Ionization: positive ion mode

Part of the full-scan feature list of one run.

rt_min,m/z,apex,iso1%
2.80,481.748,5.8e3,-
2.80,481.496,5.2e3,-
2.80,167.549,4.1e3,-
2.81,462.256,1.2e4,-
2.81,443.605,7.2e3,-
2.81,472.774,4.9e3,62
2.81,250.605,4.0e3,-
2.81,126.993,3.7e3,-
2.81,409.195,3.4e3,58
2.81,384.532,3.3e3,-
2.81,497.137,2.8e3,-
2.82,257.975,4.2e3,-
2.82,255.942,1.1e4,-
2.82,439.166,8.8e3,19
2.82,239.969,5.8e3,-
2.82,695.039,4.4e3,119
2.82,578.639,4.0e3,56
2.82,273.095,3.6e3,-
2.82,818.365,3.0e3,43
2.83,255.945,1.1e4,-
2.83,236.070,2.9e3,-
2.83,476.305,1.9e4,19
2.83,239.966,6.0e3,-
2.83,459.277,3.0e3,-
2.84,481.260,1.3e4,19
2.84,498.945,5.6e3,76
2.85,539.784,8.7e3,73
2.85,454.245,5.5e3,81
2.85,379.535,3.6e3,-
2.86,590.302,5.4e3,64
2.86,433.941,1.0e4,49
2.86,434.192,9.7e3,-
2.86,554.264,9.3e3,74
2.86,847.897,5.6e3,90
2.86,538.525,5.6e3,-
2.86,538.775,3.9e3,-
2.86,519.301,3.0e3,75
2.87,578.249,8.0e3,78
2.87,594.609,5.8e3,95
2.87,552.784,3.3e3,35
2.87,595.291,3.1e3,-
2.87,469.500,9.5e3,55
2.87,469.751,9.2e3,-
2.87,536.582,8.5e3,80
2.87,785.392,7.8e3,92
2.87,501.601,5.9e3,-
2.87,625.662,4.4e3,101
2.87,236.073,2.9e3,-
2.87,552.531,2.8e3,-
2.88,393.954,1.2e4,-
2.88,402.686,1.0e4,49
2.88,402.938,8.6e3,-
2.88,360.187,5.0e3,67
2.89,474.913,7.0e3,96
2.89,637.868,8.1e3,58
2.89,577.553,4.6e3,-
2.89,577.299,4.5e3,-
2.89,659.843,4.1e3,89
2.90,502.261,2.7e3,57
2.90,407.710,4.8e3,-
2.90,407.456,4.2e3,49
2.90,321.482,3.7e3,-
2.90,703.364,3.1e3,77
2.90,547.780,2.9e3,-
2.90,542.939,2.8e3,96
2.91,520.331,1.2e4,-
2.91,462.742,1.1e4,53
2.91,681.377,5.8e3,92
2.91,236.999,3.9e3,-
2.91,434.230,3.5e3,50
2.91,525.286,8.8e3,-
2.91,224.072,4.3e3,-
2.92,591.787,5.3e3,69
2.93,572.813,1.5e4,59
2.93,394.861,8.4e3,50
2.93,471.260,7.4e3,-
2.93,471.007,6.8e3,48
2.93,583.803,6.0e3,49
2.93,627.674,3.6e3,118
2.93,415.732,2.7e3,-
2.93,564.319,1.4e4,60
2.93,379.182,8.6e3,-
2.93,427.186,5.4e3,28
2.93,483.762,4.0e3,62
2.93,441.398,3.7e3,-
2.93,304.213,2.9e3,-
2.93,389.197,2.8e3,91
2.94,239.966,6.3e3,-
2.94,631.372,5.8e3,30
2.94,479.141,4.9e3,-
2.94,506.508,4.3e3,-
2.94,506.757,4.1e3,43
2.94,665.343,3.4e3,69
2.95,448.214,1.8e4,80
2.95,599.842,1.2e4,68
2.95,460.859,3.1e3,74
2.95,434.220,2.8e3,-
2.95,448.209,1.9e4,77
2.95,671.809,4.9e3,84
2.95,400.242,4.9e3,77
2.95,412.880,3.2e3,-
2.96,503.764,3.2e3,60
2.96,571.331,3.1e3,59
2.96,433.967,2.8e3,66
2.97,257.979,4.0e3,-
2.97,544.520,2.7e3,-
2.97,564.358,8.2e3,-
2.98,276.126,5.3e3,-
2.98,569.310,4.5e3,32
2.98,957.026,2.7e3,-
2.98,126.128,4.1e3,-
2.98,956.594,3.5e3,-
2.98,956.875,3.5e3,-
2.98,525.133,2.9e3,-
2.98,325.645,2.8e3,-
2.98,374.233,2.8e3,-
2.99,612.312,1.4e4,-
2.99,611.969,1.2e4,20
2.99,427.187,7.7e3,21
2.99,612.638,6.4e3,-
2.99,459.979,5.6e3,-
2.99,479.140,5.2e3,-
2.99,468.968,3.7e3,-
2.99,956.739,3.5e3,-
2.99,703.788,3.1e3,-
3.00,437.253,7.3e3,38
3.00,684.811,4.7e3,76
3.00,469.528,2.9e3,-
3.00,436.753,5.1e3,-
3.00,183.184,3.4e3,-
3.01,703.032,4.1e3,64
3.01,783.356,5.8e3,-
3.01,616.663,4.6e3,95
3.01,535.225,2.9e3,-
3.02,198.941,1.4e4,-
3.02,151.035,8.8e3,-
3.02,216.951,3.3e3,-
3.02,259.988,3.0e3,-
3.02,167.012,1.6e4,-
3.02,508.025,4.7e3,-
3.02,507.776,4.3e3,74
3.02,496.275,2.8e3,64
3.03,255.945,1.3e4,-
3.03,652.026,5.3e3,97
3.03,563.536,4.0e3,-
3.03,126.994,3.6e3,-
3.03,563.285,3.3e3,-
3.03,604.298,3.1e3,-
3.03,783.856,1.2e4,83
3.03,608.384,5.9e3,29
3.03,535.890,4.8e3,-
3.03,613.339,3.2e3,-
3.04,427.167,7.1e3,-
3.04,553.951,5.3e3,90
3.04,547.770,3.2e3,-
3.04,536.233,4.9e3,52
3.04,236.999,3.7e3,-
3.05,147.035,3.4e3,-
3.05,520.271,1.2e4,103
3.05,646.844,7.1e3,76
3.05,231.907,4.5e3,-
3.05,167.549,4.4e3,-
3.05,478.295,3.3e3,60
3.05,527.766,3.2e3,-
3.05,930.291,2.9e3,-
3.06,779.894,3.4e3,-
3.06,532.917,3.1e3,94
3.06,540.040,1.1e4,-
3.06,539.792,9.1e3,69
3.06,719.377,3.3e3,103
3.07,540.544,3.4e3,-
3.08,502.773,4.8e3,63
3.08,818.433,3.4e3,-
3.08,558.610,2.9e3,52
3.08,481.234,1.0e4,74
3.08,491.732,1.0e4,49
3.08,484.243,4.8e3,45
3.08,627.647,4.5e3,88
3.08,479.158,3.8e3,-
3.08,340.806,3.4e3,54
3.09,457.177,1.8e4,20
3.09,427.481,8.8e3,44
3.09,569.638,7.4e3,88
3.09,427.734,7.3e3,-
3.09,834.977,6.9e3,94
3.09,652.411,3.4e3,29
3.09,491.261,3.2e3,97
3.10,336.165,3.2e3,-
3.10,326.067,2.9e3,-
3.10,411.171,5.3e3,-
3.11,539.299,8.0e3,94
3.11,459.748,3.3e3,64
3.11,590.819,3.2e3,65
3.11,243.206,1.3e4,14
3.11,745.313,5.7e3,70
3.11,484.562,5.7e3,78
3.11,509.861,5.1e3,-
3.11,491.886,4.4e3,-
3.11,373.413,3.2e3,-
3.11,639.816,3.1e3,79
3.12,451.219,7.7e3,-
3.12,373.161,3.7e3,-
3.12,737.323,3.6e3,67
3.12,326.825,5.9e3,-
3.12,422.551,5.9e3,70
3.12,489.734,5.3e3,57
3.12,536.061,5.3e3,-
3.12,535.806,4.7e3,68
3.12,506.517,3.5e3,-
3.12,585.842,3.0e3,75
3.12,301.075,2.8e3,-
3.13,655.890,5.3e3,63
3.13,239.969,5.8e3,-
3.13,913.427,4.4e3,-
3.13,913.219,3.7e3,-
3.14,423.171,5.9e3,-
3.14,126.989,3.4e3,-
3.14,913.620,3.2e3,-
3.14,273.169,1.3e4,14
3.14,752.637,3.8e3,-
3.14,752.891,3.7e3,51
3.14,445.150,3.3e3,-
3.14,602.315,3.0e3,-
3.14,602.515,2.8e3,-
3.14,692.868,2.8e3,-
3.15,724.348,5.0e3,70
3.15,273.955,4.3e3,-
3.15,713.684,4.2e3,117
3.15,229.142,1.3e4,12
3.15,70.012,3.3e3,-
3.16,572.831,1.0e4,61
3.16,217.107,6.4e3,-
3.16,394.868,3.4e3,-
3.16,173.081,3.3e3,-
3.16,562.304,2.9e3,-
3.16,358.714,1.1e4,40
3.16,168.022,2.9e3,-
3.17,377.687,3.1e3,-
3.17,716.421,2.9e3,-
3.17,204.105,5.1e3,-
3.17,781.738,3.3e3,-
3.18,241.105,1.1e4,-
3.19,495.682,2.8e3,-
3.19,257.979,3.8e3,-
3.21,799.311,4.6e3,-
3.21,913.353,4.5e3,-
3.21,913.206,3.9e3,-
3.21,710.613,3.6e3,-
3.21,218.974,3.5e3,-
3.21,585.969,3.2e3,89
3.21,913.500,2.9e3,-
3.21,430.242,1.6e4,22
3.21,799.189,5.1e3,-
3.21,503.784,4.9e3,-
3.21,799.065,4.1e3,56
3.21,710.498,3.8e3,-
3.21,799.431,3.7e3,-
3.21,188.069,3.4e3,-
3.22,503.537,5.1e3,-
3.22,913.072,3.5e3,-
3.22,126.993,3.7e3,-
3.24,431.707,1.1e4,53
3.24,272.933,7.0e3,-
3.24,689.898,3.8e3,66
3.25,645.591,5.9e3,-
3.25,645.342,4.2e3,91
3.25,628.367,3.5e3,86
3.25,626.834,2.8e3,-
3.25,957.280,3.1e3,-
3.26,633.339,6.7e3,76
3.26,259.203,1.9e4,15
3.26,622.347,1.6e4,63
3.26,427.884,8.2e3,64
3.26,641.319,6.9e3,61
3.27,257.975,3.7e3,-
3.28,983.720,4.5e3,-
3.28,983.576,4.1e3,-
3.28,984.004,4.1e3,-
3.28,983.434,3.8e3,-
3.28,553.782,9.3e3,37
3.28,553.531,8.3e3,78
3.28,626.945,4.7e3,-
3.28,983.860,4.5e3,-
3.28,627.147,4.1e3,-
3.28,737.702,4.0e3,110
3.28,627.351,3.4e3,-
3.28,626.750,3.1e3,-
3.28,149.044,2.7e3,-
3.29,631.337,5.2e3,-
3.29,631.089,3.6e3,91
3.29,783.425,3.2e3,57
3.29,841.449,2.9e3,-
3.30,203.063,7.7e3,-
3.30,147.033,3.1e3,-
3.30,315.076,2.9e3,-
3.31,406.652,3.4e3,-
3.31,736.382,3.2e3,60
3.32,667.353,3.7e3,57
3.32,766.857,1.5e4,-
3.32,712.153,1.2e4,-
3.32,285.131,9.2e3,-
3.32,996.409,7.0e3,-
3.32,239.969,5.8e3,-
3.32,666.860,5.4e3,-
3.32,870.018,3.0e3,-
3.33,846.268,1.9e4,-
3.33,705.474,1.7e4,-
3.33,939.736,1.3e4,113
3.33,185.115,1.2e4,-
3.33,906.098,1.1e4,-
3.33,830.755,1.0e4,-
3.33,940.292,7.6e3,-
3.33,651.285,7.3e3,-
3.33,996.612,6.8e3,-
3.33,705.643,5.5e3,-
3.33,591.644,5.4e3,98
3.33,996.711,5.3e3,-
3.33,846.573,4.8e3,-
3.33,907.224,3.9e3,-
3.33,651.441,3.6e3,-
3.33,714.808,3.5e3,-
3.33,944.288,3.4e3,-
3.33,857.577,3.2e3,-
3.33,708.308,2.9e3,-
3.33,714.175,2.7e3,-
3.33,939.849,1.8e4,-
3.33,651.055,1.7e4,-
3.33,830.590,1.6e4,-
3.33,939.960,1.6e4,-
3.33,769.612,1.5e4,-
3.33,712.011,1.4e4,-
3.33,830.929,5.7e3,-
3.33,772.692,5.4e3,-
3.33,651.360,5.4e3,-
3.33,849.964,4.7e3,-
3.33,907.026,4.3e3,-
3.33,944.180,4.0e3,-
3.33,604.625,4.0e3,-
3.33,906.825,4.0e3,47
3.33,907.428,3.7e3,-
3.33,755.857,3.6e3,113
3.33,848.265,3.6e3,-
3.33,819.350,3.6e3,105
3.33,714.733,3.3e3,-
3.33,944.064,3.3e3,-
3.33,247.086,3.2e3,-
3.33,713.951,3.1e3,-
3.33,623.074,3.0e3,-
3.33,756.363,2.9e3,-
3.33,850.169,2.8e3,-
3.33,846.677,2.8e3,-
3.33,940.515,2.7e3,-
3.34,650.978,1.7e4,-
3.34,651.133,1.5e4,-
3.34,767.014,8.0e3,-
3.34,846.465,7.1e3,-
3.34,664.746,6.6e3,-
3.34,906.283,5.5e3,-
3.34,849.858,4.2e3,-
3.34,611.975,3.4e3,-
3.34,906.462,3.1e3,-
3.34,774.697,3.1e3,-
3.34,848.369,2.9e3,-
3.34,940.181,1.0e4,-
3.34,715.510,5.0e3,-
3.34,762.376,4.4e3,91
3.34,858.205,4.0e3,-
3.34,858.606,3.9e3,-
3.34,715.845,2.8e3,-
3.35,858.409,4.5e3,-
3.35,544.805,3.8e3,-
3.35,715.674,3.8e3,-
3.35,545.055,3.8e3,-
3.35,240.150,1.6e4,15
3.35,895.622,8.1e3,-
3.35,746.520,7.2e3,-
3.35,895.823,7.1e3,-
3.35,895.422,6.3e3,-
3.35,746.357,5.3e3,130
3.35,896.020,5.0e3,-
3.35,746.854,4.6e3,-
3.35,896.219,2.8e3,-
3.36,536.280,6.0e3,57
3.36,738.140,3.1e3,-
3.36,738.386,2.8e3,-
3.36,832.797,2.7e3,-
3.36,870.211,4.9e3,-
3.36,870.005,4.8e3,-
3.36,690.622,4.1e3,-
3.36,725.184,4.0e3,-
3.36,527.957,3.8e3,41
3.36,870.414,3.7e3,-
3.36,703.270,3.4e3,-
3.36,943.953,3.2e3,-
3.36,869.806,3.1e3,-
3.37,594.295,7.4e3,84
3.37,703.580,4.3e3,-
3.37,725.010,3.5e3,116
3.37,942.395,8.0e3,68
3.37,594.546,7.7e3,41
